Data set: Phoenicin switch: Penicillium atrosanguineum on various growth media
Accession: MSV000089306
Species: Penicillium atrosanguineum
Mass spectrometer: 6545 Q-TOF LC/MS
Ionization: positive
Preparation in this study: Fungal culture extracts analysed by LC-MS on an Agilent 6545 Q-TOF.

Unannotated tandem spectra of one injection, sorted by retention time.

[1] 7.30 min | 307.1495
175.0388 (12), 187.0394 (5), 189.0539 (3), 271.1325 (12), 289.1432 (100)

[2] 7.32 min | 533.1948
197.1039 (36), 200.0912 (6), 211.1224 (15), 214.1075 (11), 225.1028 (33), 233.0855 (5), 241.0998 (7), 247.1049 (6), 287.1013 (19), 397.1655 (34), 398.1767 (6), 411.1794 (8), 441.1538 (10), 453.1932 (10), 471.1987 (60), 474.2010 (5), 487.1981 (6), 492.3286 (5), 495.9980 (5), 515.1903 (21), 516.1968 (90), 533.1985 (100)

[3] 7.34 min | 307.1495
175.0394 (17), 189.0547 (3), 201.0539 (4), 271.1326 (12), 289.1437 (100)

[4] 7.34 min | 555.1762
195.0546 (3), 197.1034 (4), 269.0485 (9), 269.0894 (100), 293.0773 (4), 309.0818 (7), 339.0907 (22), 408.1869 (5), 460.4983 (3), 493.1826 (27), 494.1810 (3), 511.1935 (4), 511.2975 (4), 537.1785 (9), 555.1807 (13)

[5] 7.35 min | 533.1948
117.0556 (3), 197.1078 (49), 211.1196 (3), 213.1030 (11), 225.1006 (20), 247.1070 (12), 255.1120 (4), 257.1029 (3), 270.0988 (8), 273.0882 (3), 287.1019 (7), 397.1651 (37), 441.1566 (3), 453.1931 (4), 471.2011 (65), 472.2150 (3), 503.2066 (7), 506.6814 (3), 515.1885 (24), 516.1993 (49), 517.2001 (12), 533.2004 (100)

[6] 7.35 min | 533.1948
156.0808 (5), 173.0702 (5), 197.0704 (6), 197.1071 (100), 200.0947 (4), 213.1016 (20), 225.1023 (14), 241.0968 (5), 247.1072 (31), 270.0998 (27), 287.1006 (12), 369.1649 (6), 383.1465 (4), 397.1640 (12), 423.1475 (3), 425.1902 (3), 441.1580 (4), 471.2023 (9), 516.1989 (13)

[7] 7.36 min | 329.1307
117.0706 (11), 287.2184 (2), 311.1244 (30), 329.1345 (100)

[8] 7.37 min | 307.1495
175.0387 (11), 187.0387 (4), 201.0538 (3), 271.1328 (13), 289.1434 (100)

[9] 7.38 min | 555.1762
175.1448 (4), 203.1363 (6), 269.0898 (17), 292.0844 (5), 309.0877 (2), 339.0914 (2), 340.0945 (7), 390.2613 (2), 493.1781 (3), 495.5323 (2), 509.1734 (2), 513.9496 (1), 537.1783 (4), 555.1843 (100)

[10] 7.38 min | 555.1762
71.0585 (28), 197.1034 (18), 211.0491 (13), 225.1034 (20), 255.0731 (13), 268.0850 (9), 269.0893 (100), 279.0833 (18), 292.0838 (24), 309.0819 (85), 339.0937 (56), 396.1409 (15), 427.8941 (8), 455.1450 (24), 493.1854 (72), 509.1812 (8), 511.1945 (32), 514.1378 (8), 537.1714 (37), 538.1649 (7), 540.1636 (12), 555.1833 (41)

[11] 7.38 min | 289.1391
55.0524 (9), 93.0327 (7), 109.0642 (16), 173.0209 (14), 174.0306 (13), 175.0398 (100), 187.0377 (45), 189.0553 (16), 191.0320 (19), 201.0482 (11), 215.0668 (7), 229.0830 (34), 247.1265 (15), 271.0243 (11), 271.1323 (79)

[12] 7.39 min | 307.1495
175.0394 (11), 189.0547 (4), 271.1326 (11), 289.1434 (100)

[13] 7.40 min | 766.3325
340.1010 (7), 442.1854 (82), 443.8827 (3), 460.1993 (5), 671.2446 (5), 747.3309 (5), 748.3320 (90), 748.9755 (3), 749.3362 (7), 766.3440 (100)

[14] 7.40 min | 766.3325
185.1073 (17), 213.1019 (100), 214.1033 (4), 230.0917 (25), 289.1443 (6), 307.1520 (5), 414.1910 (4), 442.1865 (18), 443.1874 (4)

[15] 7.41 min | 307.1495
175.0389 (14), 187.0393 (5), 271.1317 (14), 289.1436 (100)

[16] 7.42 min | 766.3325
442.1874 (75), 443.1877 (5), 460.1879 (11), 747.0750 (4), 748.3347 (100), 749.3384 (10)

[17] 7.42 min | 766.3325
185.1072 (4), 213.1017 (100), 229.0833 (5), 230.0933 (33), 289.1391 (5), 307.1516 (6), 442.1852 (26)

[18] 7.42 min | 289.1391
149.0208 (1), 163.0392 (1), 175.0398 (11), 177.0167 (1), 187.0405 (2), 189.0556 (1), 191.0314 (1), 201.0580 (1), 203.0674 (1), 215.0698 (4), 221.1592 (2), 233.0807 (1), 245.0425 (2), 261.1505 (2), 271.0246 (2), 271.1323 (11), 289.1434 (100)

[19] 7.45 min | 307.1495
175.0394 (14), 187.0379 (5), 271.1325 (15), 289.1431 (100)

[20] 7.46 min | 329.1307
114.9969 (6), 118.0753 (12), 311.1234 (51), 311.3094 (7), 329.1348 (100)

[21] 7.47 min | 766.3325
153.0910 (6), 213.1026 (4), 230.0931 (4), 289.1403 (3), 439.9153 (4), 442.1876 (45), 602.3348 (4), 638.1812 (4), 642.3785 (7), 733.1026 (4), 748.3307 (73), 748.6907 (4), 749.2007 (3), 749.3317 (11), 766.3389 (100)

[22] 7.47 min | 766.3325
185.1074 (4), 213.0987 (4), 441.1718 (4), 442.1864 (100), 443.1909 (11), 748.3323 (32), 749.3274 (4)

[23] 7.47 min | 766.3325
120.9653 (4), 185.1076 (15), 213.1018 (100), 214.1027 (5), 229.0833 (9), 230.0910 (18), 246.1548 (3), 289.1487 (3), 306.8978 (5), 414.1919 (6), 424.1714 (4), 442.1862 (22), 443.1907 (4)

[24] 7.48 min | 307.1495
175.0390 (10), 187.0389 (5), 271.1326 (12), 289.1434 (100)

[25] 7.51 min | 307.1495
175.0380 (12), 187.0385 (4), 271.1321 (14), 289.1435 (100)

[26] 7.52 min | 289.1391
55.0529 (26), 67.0534 (5), 69.0683 (8), 95.0834 (9), 109.1004 (14), 133.0603 (4), 145.0645 (19), 163.0389 (31), 172.0529 (10), 173.0258 (20), 174.0269 (14), 175.0395 (100), 187.0390 (95), 187.0736 (13), 189.0548 (11), 190.1679 (5), 200.0078 (4), 201.0563 (43), 203.0675 (23), 232.2688 (5), 243.1331 (8), 271.1337 (22)

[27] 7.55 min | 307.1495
175.0379 (12), 187.0384 (5), 189.0545 (6), 271.1317 (11), 289.1429 (100)

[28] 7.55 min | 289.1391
69.0710 (4), 72.0876 (3), 105.0693 (3), 107.0482 (2), 130.0890 (1), 175.0374 (13), 175.0761 (3), 188.9169 (2), 189.0549 (1), 201.0534 (1), 201.1119 (3), 213.9614 (1), 219.0721 (1), 247.1373 (1), 261.1508 (1), 271.1331 (10), 289.1424 (100)

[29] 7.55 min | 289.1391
41.0371 (15), 55.0551 (9), 56.9636 (16), 91.0527 (11), 105.0728 (7), 109.0962 (6), 163.0347 (13), 171.0439 (8), 173.0564 (6), 175.0381 (100), 177.0526 (8), 187.0385 (28), 189.0547 (22), 191.0358 (15), 201.0531 (35), 203.0691 (14), 219.1386 (5), 229.0875 (9), 229.9846 (8), 247.1319 (9), 261.1475 (16), 271.1269 (24)

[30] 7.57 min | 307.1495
175.0391 (12), 187.0381 (5), 201.0535 (3), 271.1320 (15), 289.1431 (100)

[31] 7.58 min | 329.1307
311.1247 (38), 311.3571 (1), 329.1355 (100)

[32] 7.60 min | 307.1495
175.0396 (14), 187.0387 (4), 271.1323 (13), 289.1436 (100)

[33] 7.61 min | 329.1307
117.0742 (10), 118.0756 (15), 293.2439 (22), 311.1256 (29), 329.1344 (100)

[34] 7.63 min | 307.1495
175.0389 (10), 187.0388 (6), 271.1333 (13), 289.1432 (100)

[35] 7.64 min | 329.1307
75.0281 (9), 117.0723 (27), 118.0755 (18), 311.1258 (100)

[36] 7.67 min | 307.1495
175.0394 (15), 187.0396 (3), 271.1320 (11), 289.1436 (100)

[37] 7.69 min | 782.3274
307.1508 (5), 440.1716 (100), 441.1727 (5), 458.1809 (31), 764.3221 (5), 782.3381 (50)

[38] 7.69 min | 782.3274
185.1076 (10), 213.1021 (100), 228.0758 (41), 240.0771 (4), 289.1434 (47), 307.1539 (34), 440.1711 (31)

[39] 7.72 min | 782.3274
307.1535 (7), 440.1712 (100), 441.1744 (5), 458.1818 (25), 764.3222 (7), 782.3381 (54)

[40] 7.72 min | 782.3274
185.1073 (10), 213.1023 (100), 228.0761 (32), 240.0768 (3), 271.1323 (4), 289.1429 (50), 307.1529 (28), 440.1707 (27)

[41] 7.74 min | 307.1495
175.0393 (11), 187.0382 (4), 189.0548 (3), 271.1330 (14), 289.1435 (100)

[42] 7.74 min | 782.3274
307.1530 (5), 440.1718 (100), 441.1716 (4), 458.1813 (32), 764.3290 (6), 782.3391 (48)

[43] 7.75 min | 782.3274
185.1076 (12), 213.1029 (100), 228.0771 (28), 289.1431 (52), 307.1537 (36), 440.1717 (33)

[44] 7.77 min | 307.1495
175.0394 (14), 187.0385 (4), 271.1326 (13), 289.1438 (100), 290.1469 (3)

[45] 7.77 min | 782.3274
307.1545 (12), 440.1710 (100), 441.1732 (7), 458.1828 (27), 764.3254 (8), 782.3381 (63)

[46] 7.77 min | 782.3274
185.1079 (19), 213.1022 (100), 214.1047 (5), 228.0757 (42), 271.1320 (4), 289.1437 (63), 307.1533 (33), 440.1715 (39)

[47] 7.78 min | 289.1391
55.0550 (23), 68.9966 (13), 69.0710 (12), 103.0530 (6), 119.0498 (5), 159.0483 (6), 163.0396 (6), 171.9811 (8), 173.0202 (7), 175.0392 (76), 177.0552 (6), 187.0367 (22), 188.0443 (6), 189.0551 (4), 191.0327 (9), 201.0525 (15), 203.0728 (8), 205.0527 (4), 215.0753 (6), 271.1324 (16), 273.1057 (4), 289.1432 (100)

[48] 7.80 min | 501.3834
58.9588 (53), 81.0669 (100), 83.0860 (60), 124.1248 (42), 175.0763 (18), 186.2237 (43), 194.1257 (63), 242.0568 (35), 269.0833 (45), 315.0899 (18), 359.0797 (45), 360.0786 (34), 374.9423 (15)

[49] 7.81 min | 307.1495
175.0387 (14), 187.0378 (6), 271.1325 (16), 289.1436 (100)

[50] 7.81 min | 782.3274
307.1526 (7), 440.1700 (100), 441.1709 (4), 458.1826 (24), 764.3254 (11), 782.3359 (50)

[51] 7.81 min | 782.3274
213.1038 (4), 307.1530 (15), 308.1488 (5), 440.1705 (100), 441.1783 (5), 458.1818 (10)

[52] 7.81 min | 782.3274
185.1079 (35), 193.0496 (3), 213.1019 (100), 228.0757 (33), 228.9152 (4), 229.0774 (5), 241.0682 (4), 285.1380 (4), 289.1421 (84), 290.1497 (5), 307.1533 (38), 440.1707 (41)

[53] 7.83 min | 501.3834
164.0117 (5), 173.0179 (16), 173.0931 (8), 241.1005 (12), 245.1328 (25), 285.1434 (3), 295.3656 (3), 359.0984 (4), 501.3883 (100)

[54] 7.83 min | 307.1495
175.0388 (12), 187.0385 (8), 271.1327 (11), 289.1435 (100)

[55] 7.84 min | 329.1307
287.2134 (6), 311.0900 (12), 311.1244 (100)

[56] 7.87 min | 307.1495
175.0383 (11), 187.0385 (4), 191.0322 (3), 271.1324 (11), 289.1432 (100), 290.1455 (3)

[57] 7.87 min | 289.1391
55.0547 (11), 57.0681 (22), 103.0560 (17), 135.0432 (15), 161.0592 (10), 171.0431 (26), 173.0221 (30), 174.0303 (15), 175.0384 (89), 175.0760 (23), 187.0402 (100), 187.9394 (14), 189.0544 (95), 201.0523 (73), 203.0343 (20), 203.0684 (9), 215.0393 (4), 230.0827 (15), 261.8878 (7), 271.1323 (58), 271.2342 (5)

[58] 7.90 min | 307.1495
175.0393 (12), 187.0376 (5), 201.0535 (3), 271.1324 (13), 289.1440 (100)

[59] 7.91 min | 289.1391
57.0712 (3), 85.0985 (3), 105.0693 (6), 175.0402 (11), 187.0402 (2), 202.1819 (1), 271.1331 (14), 272.3003 (1), 289.1425 (100)

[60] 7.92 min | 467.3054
57.0682 (10), 58.9618 (10), 186.2157 (22), 299.1003 (5), 301.1075 (8), 408.1044 (16), 467.3073 (100)

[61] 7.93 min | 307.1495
175.0383 (12), 187.0382 (3), 189.0551 (3), 271.1320 (13), 289.1430 (100)

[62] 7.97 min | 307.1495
175.0393 (14), 187.0374 (4), 215.0699 (3), 271.1320 (11), 289.1428 (100)

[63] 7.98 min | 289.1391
57.0317 (11), 115.1137 (11), 131.0822 (5), 135.0418 (12), 149.0249 (22), 150.0306 (13), 157.0255 (6), 171.0436 (19), 173.0211 (21), 173.0606 (15), 174.0305 (13), 175.0395 (100), 187.0365 (18), 188.0439 (12), 191.0327 (23), 201.0531 (16), 203.0724 (11), 205.0472 (8), 227.0680 (14), 261.1473 (15), 271.0244 (6), 271.1303 (17)
